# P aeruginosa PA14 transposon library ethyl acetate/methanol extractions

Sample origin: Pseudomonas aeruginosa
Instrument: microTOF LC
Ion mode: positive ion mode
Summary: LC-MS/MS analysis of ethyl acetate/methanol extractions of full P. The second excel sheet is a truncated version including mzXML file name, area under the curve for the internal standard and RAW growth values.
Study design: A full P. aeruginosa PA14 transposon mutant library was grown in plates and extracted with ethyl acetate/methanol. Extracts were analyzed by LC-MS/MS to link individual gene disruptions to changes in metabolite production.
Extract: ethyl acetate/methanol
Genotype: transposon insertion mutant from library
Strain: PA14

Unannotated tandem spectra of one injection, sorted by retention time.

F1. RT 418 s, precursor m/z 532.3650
164.1501, 6
239.2336, 4
274.1703, 5
311.2624, 4
321.3170, 4
367.1899, 4
377.1994, 6
517.4673, 8
525.2974, 8
529.3865, 8
530.4376, 4
532.3587, 100

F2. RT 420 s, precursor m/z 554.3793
71.0850, 4
85.1063, 3
89.0612, 3
90.0624, 3
109.1022, 3
144.0859, 3
217.0955, 3
255.2266, 3
271.1598, 3
291.0121, 2
294.1740, 3
314.1995, 3
421.2215, 3
425.3524, 3
530.0994, 3
530.3930, 3
550.6366, 8
551.3433, 3
551.6272, 18
552.3923, 3
552.6394, 4
554.3720, 100

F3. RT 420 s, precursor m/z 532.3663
85.1063, 6
97.1023, 7
105.0006, 4
133.0880, 5
134.0899, 7
142.9329, 7
156.9704, 5
166.0910, 8
172.1166, 4
177.1196, 6
199.1593, 4
217.1330, 6
223.1286, 7
230.1525, 5
236.0301, 4
300.0740, 4
309.1291, 7
377.2114, 7
446.2821, 5
529.4393, 6
530.4166, 4
532.3612, 100

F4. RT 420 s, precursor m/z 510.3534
155.0994, 73
172.1166, 100
227.1742, 73
237.1282, 97
239.1840, 68
258.1575, 57
315.2291, 78
359.3295, 89
367.1895, 70
369.3791, 95
370.2739, 70
371.3540, 62
387.2804, 92
391.2922, 65
398.3085, 92
439.3610, 73
472.1083, 57
488.3385, 100

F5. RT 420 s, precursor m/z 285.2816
110.0630, 9
146.0589, 11
147.0516, 9
148.1151, 7
158.0963, 8
159.0616, 9
160.0760, 7
162.0579, 12
175.0652, 51
176.0659, 8
184.0741, 6
186.0546, 100
187.0566, 19
188.0663, 20
189.0806, 7
198.0813, 7
200.0703, 12
208.1732, 7
214.0964, 7
226.1283, 11
228.1359, 6
240.1313, 7

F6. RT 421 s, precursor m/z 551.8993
85.1004, 55
107.0545, 37
130.1631, 52
155.0994, 39
178.1219, 36
199.0963, 31
244.1383, 29
245.1851, 33
270.1890, 39
270.2789, 40
286.1828, 100
298.3413, 89
299.3488, 40
319.8672, 33
331.1714, 29
339.2939, 43
387.1299, 33
409.2980, 36
427.3134, 31
441.3272, 59
503.2689, 53
510.3863, 41

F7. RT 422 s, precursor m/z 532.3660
93.0689, 4
107.0547, 3
204.1736, 4
229.1418, 3
279.1526, 4
286.1717, 3
311.2617, 3
330.2554, 3
366.2127, 3
467.4246, 4
498.4185, 3
527.4167, 4
529.4129, 4
530.4659, 6
532.3592, 100

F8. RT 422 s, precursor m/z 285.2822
130.0757, 4
147.0696, 8
157.0821, 5
159.0651, 4
160.0840, 4
172.0747, 12
174.0493, 6
175.0587, 19
177.0821, 5
186.0541, 100
187.0588, 9
188.0826, 4
189.0787, 13
198.1130, 5
199.0781, 5
200.0686, 4
201.0797, 4
202.0884, 13
211.2282, 4
215.8948, 5
231.1106, 4
242.1899, 5

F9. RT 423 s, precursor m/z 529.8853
144.0858, 100
155.0992, 39
177.1024, 33
186.1296, 61
203.1457, 55
205.1219, 50
247.0648, 33
248.1180, 44
261.1667, 31
273.1470, 56
288.1159, 58
288.1916, 45
296.2107, 36
345.1302, 42
353.2294, 50
358.2064, 52
456.3425, 33
472.2464, 34

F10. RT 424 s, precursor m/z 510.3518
95.0903, 64
118.0528, 68
133.0804, 55
171.1143, 64
172.1079, 100
177.1701, 43
206.1087, 64
234.1825, 50
243.0733, 68
251.1085, 95
271.2012, 55
276.1572, 95
286.0282, 41
315.1640, 55
357.2415, 61
368.0809, 61
465.2354, 50
469.3415, 89
471.0830, 50
499.3290, 50
508.3643, 80

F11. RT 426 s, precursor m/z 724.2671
316.0369, 4
333.0349, 12
335.0354, 16
349.0575, 4
359.0496, 7
390.0574, 5
400.0801, 4
415.1039, 6
433.1247, 7
435.1001, 7
493.1533, 5
571.1028, 6
627.1623, 6
629.1452, 5
667.2038, 15
668.2125, 8
683.2318, 100
684.2333, 43
685.2270, 73
686.2343, 24
721.3467, 6
722.3661, 7

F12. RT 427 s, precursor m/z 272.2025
134.9992, 6
141.9667, 5
159.0621, 15
160.0840, 4
167.0782, 6
168.0848, 8
169.0838, 6
172.0725, 10
174.0568, 6
175.0585, 9
184.0727, 41
185.0832, 5
186.0832, 9
187.0875, 5
188.0652, 3
198.0682, 5
270.1899, 28
272.2011, 100

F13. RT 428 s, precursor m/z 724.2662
197.0068, 3
260.1650, 3
279.1100, 4
359.0425, 6
378.0546, 3
381.0657, 4
399.0777, 4
400.0797, 5
415.1028, 10
416.1100, 4
417.2811, 3
493.1406, 3
667.1975, 12
669.1943, 8
683.2334, 100
684.2408, 25
685.2339, 32
686.2337, 10
687.2162, 4
701.2236, 4
721.3624, 4
722.3518, 7

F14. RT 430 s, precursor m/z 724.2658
159.0779, 3
182.0827, 3
223.0528, 3
349.0737, 4
359.0432, 7
360.0555, 3
399.0751, 5
417.1113, 6
433.1332, 4
494.1457, 3
628.1833, 4
629.1734, 3
667.2083, 12
668.2167, 4
670.1890, 3
683.2328, 100
684.2385, 26
685.2289, 34
685.4366, 3
686.2280, 8
687.2495, 4
701.2401, 3

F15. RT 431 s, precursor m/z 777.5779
206.1827, 3
208.0357, 3
239.1450, 5
260.1589, 6
272.2066, 6
279.9313, 4
286.1807, 11
289.2104, 4
413.2628, 10
431.6865, 3
432.2959, 4
440.2975, 5
499.1885, 4
511.2804, 4
557.2063, 5
641.8843, 7
777.5692, 100

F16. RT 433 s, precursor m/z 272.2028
130.0607, 5
158.9001, 6
159.0650, 27
160.0668, 6
161.0717, 7
170.0981, 5
172.0757, 26
173.0788, 4
175.0674, 3
182.0987, 5
184.0758, 23
185.0788, 21
186.0872, 4
198.0897, 8
199.0774, 4
270.1829, 61
272.2001, 100

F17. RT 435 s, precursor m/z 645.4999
162.0815, 81
172.1301, 65
180.1686, 97
216.1470, 57
276.1565, 76
285.2657, 100
286.2138, 54
327.1802, 51
378.4362, 65
388.1949, 59
443.2153, 89
471.0818, 65
473.1065, 73
569.3958, 70
575.5417, 51
603.3641, 76
643.3264, 92
643.4551, 35

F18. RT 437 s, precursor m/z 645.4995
116.0602, 6
130.1703, 5
172.1166, 6
177.1111, 5
260.1639, 5
283.2573, 8
309.1963, 9
322.3229, 5
328.2201, 7
393.2616, 6
404.2329, 8
428.1966, 12
487.3108, 5
543.4639, 5
628.5497, 8
642.4161, 6
642.6100, 5
643.4467, 8
645.4913, 100

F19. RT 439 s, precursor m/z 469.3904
116.0513, 2
126.1298, 2
170.0988, 2
172.1131, 21
173.1167, 2
196.0946, 2
208.0811, 2
239.1936, 2
253.8332, 2
260.0348, 2
284.2879, 4
286.1717, 2
311.2955, 2
426.3517, 2
427.2963, 1
444.3313, 2
467.0883, 2
467.4263, 2
467.8182, 2
469.3844, 100

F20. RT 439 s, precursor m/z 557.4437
105.0724, 5
136.0156, 6
152.8136, 7
189.1593, 7
212.0999, 6
223.0713, 4
244.1679, 6
278.1100, 7
288.1860, 3
289.2097, 7
313.1764, 5
343.2146, 5
357.1456, 6
360.1997, 5
373.1738, 5
509.4647, 4
523.2531, 5
539.5624, 4
554.3925, 6
554.8643, 9
555.3801, 6
557.4381, 100

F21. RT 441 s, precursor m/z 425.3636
171.0063, 3
174.1547, 2
184.9838, 2
185.1485, 2
214.0727, 2
226.0421, 2
230.0462, 2
253.1435, 2
265.1998, 3
293.9992, 2
301.2456, 2
309.2973, 2
311.3184, 2
391.2870, 2
407.2812, 7
423.3243, 11
425.3586, 100

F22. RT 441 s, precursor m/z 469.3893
86.0969, 6
107.0944, 5
116.0529, 23
172.1138, 38
173.1216, 4
187.1487, 4
219.1383, 3
260.0395, 3
266.1140, 3
286.0390, 7
286.2044, 3
308.1885, 3
328.3137, 5
356.1108, 3
426.3653, 3
433.3031, 3
467.3853, 3
469.3822, 100

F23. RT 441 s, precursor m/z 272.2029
145.0592, 5
146.0589, 5
159.0696, 26
168.0811, 4
172.0757, 20
173.0797, 12
175.0559, 7
184.0735, 21
185.0848, 10
186.0882, 8
187.0615, 5
188.0828, 5
198.0993, 4
199.1054, 6
200.1049, 4
212.1094, 3
229.1673, 5
270.1854, 35
270.3209, 5
272.2014, 100

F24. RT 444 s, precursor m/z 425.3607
173.1382, 4
258.0304, 8
298.2217, 5
366.6521, 5
370.2247, 5
407.2868, 13
408.2892, 18
422.3070, 3
423.1277, 5
423.2146, 9
423.3258, 100

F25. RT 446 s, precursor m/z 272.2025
117.0582, 4
146.0668, 6
159.0708, 49
160.0683, 5
168.0845, 6
172.0780, 21
173.0715, 6
174.0792, 6
175.0662, 13
184.0753, 69
185.0815, 15
186.0820, 7
198.0906, 9
202.0756, 5
258.1784, 5
270.1843, 44
272.2013, 100

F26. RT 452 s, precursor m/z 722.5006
251.0485, 5
363.2433, 6
383.1443, 13
439.1992, 47
440.2078, 14
441.2067, 8
459.3161, 6
495.2616, 74
496.2669, 29
497.2879, 6
551.3259, 63
552.3328, 26
607.3887, 93
608.3842, 27
609.4005, 11
663.4606, 15
664.4517, 14
665.4584, 7
685.4387, 100
686.4357, 13
687.4036, 5
722.4905, 8

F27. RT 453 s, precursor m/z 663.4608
147.1229, 2
251.0482, 3
307.1041, 5
327.0755, 9
328.0758, 3
363.1707, 2
383.1369, 42
384.1383, 7
439.2003, 69
440.2032, 11
441.2241, 2
495.2645, 100
496.2638, 37
497.2606, 5
514.9003, 2
551.3245, 61
552.3315, 27
553.3358, 3
607.3851, 36
608.3937, 14
609.3975, 3
663.4515, 5

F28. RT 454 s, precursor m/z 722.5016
327.0720, 5
354.1386, 6
383.1283, 14
439.2013, 42
440.1966, 8
473.1862, 7
495.2661, 69
496.2654, 29
497.2707, 6
529.8174, 6
551.3297, 50
552.3340, 19
596.9142, 5
607.3858, 57
608.3848, 27
663.4430, 18
664.4373, 11
665.4702, 6
673.1763, 5
685.1193, 6
685.4300, 100
693.5201, 7

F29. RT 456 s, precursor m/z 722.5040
307.0807, 4
327.0812, 5
383.1442, 6
439.2008, 24
440.1913, 7
495.2588, 44
496.2731, 5
497.2623, 4
498.3036, 3
513.2833, 4
551.3235, 32
552.3267, 7
607.3840, 24
608.3965, 12
609.3849, 3
610.4152, 3
663.4470, 16
664.4536, 6
685.4310, 100
685.9391, 4
686.4385, 15
700.6744, 5

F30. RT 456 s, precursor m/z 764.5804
98.0779, 10
102.1284, 100
103.1342, 15
383.1508, 8
431.2740, 15
495.2633, 10
496.2567, 9
531.3166, 6
664.3104, 8
710.3401, 4
725.3699, 18
726.3860, 17

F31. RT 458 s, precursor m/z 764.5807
100.0834, 7
101.0805, 10
102.1303, 100
103.1285, 10
230.1438, 10
439.2104, 9
495.2733, 10
552.4184, 7
554.3376, 9
607.4094, 15
626.5246, 8
663.4379, 5
710.3127, 8

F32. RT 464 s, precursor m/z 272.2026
135.0002, 7
158.1636, 6
159.0721, 9
172.0777, 17
173.0808, 8
174.0885, 8
175.0654, 15
184.0768, 40
185.0901, 12
186.0615, 11
270.1873, 14
270.2912, 7
272.2024, 100

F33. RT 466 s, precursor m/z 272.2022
159.0676, 23
168.0689, 8
172.0770, 35
173.0801, 11
175.0563, 10
184.0751, 14
185.0795, 31
187.0881, 6
188.0571, 7
199.1239, 9
201.0805, 8
214.1106, 8
270.1871, 15
272.2012, 100

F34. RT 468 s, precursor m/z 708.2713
215.1376, 4
299.0232, 11
317.0409, 8
319.0334, 5
333.0362, 8
383.0904, 7
385.0856, 4
415.1087, 5
418.1175, 4
433.1113, 4
607.3845, 4
651.2179, 11
652.2039, 5
653.2079, 7
667.2402, 100
667.7450, 5
668.2419, 35
669.2369, 37
670.2323, 8
671.2075, 5
685.2507, 5
686.2569, 4

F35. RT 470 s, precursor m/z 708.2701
333.0583, 20
334.0692, 6
383.0764, 8
384.1001, 7
399.0627, 7
415.1076, 7
433.1146, 14
435.1190, 8
463.0566, 5
477.1481, 6
495.2673, 5
595.1318, 6
617.4122, 6
635.1656, 7
651.2057, 22
667.2350, 100
668.2411, 37
669.0675, 5
669.2368, 45
670.2354, 10
671.2291, 8
691.3425, 7

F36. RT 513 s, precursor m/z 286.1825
102.9726, 14
130.0683, 12
146.0541, 14
159.0693, 9
162.0576, 10
173.0876, 8
174.0533, 11
175.0620, 71
176.0997, 11
177.0598, 11
186.0550, 100
188.0758, 13
189.0715, 12
198.0945, 11
200.0684, 20
202.0891, 10
227.8949, 8
240.2357, 14
268.0927, 10
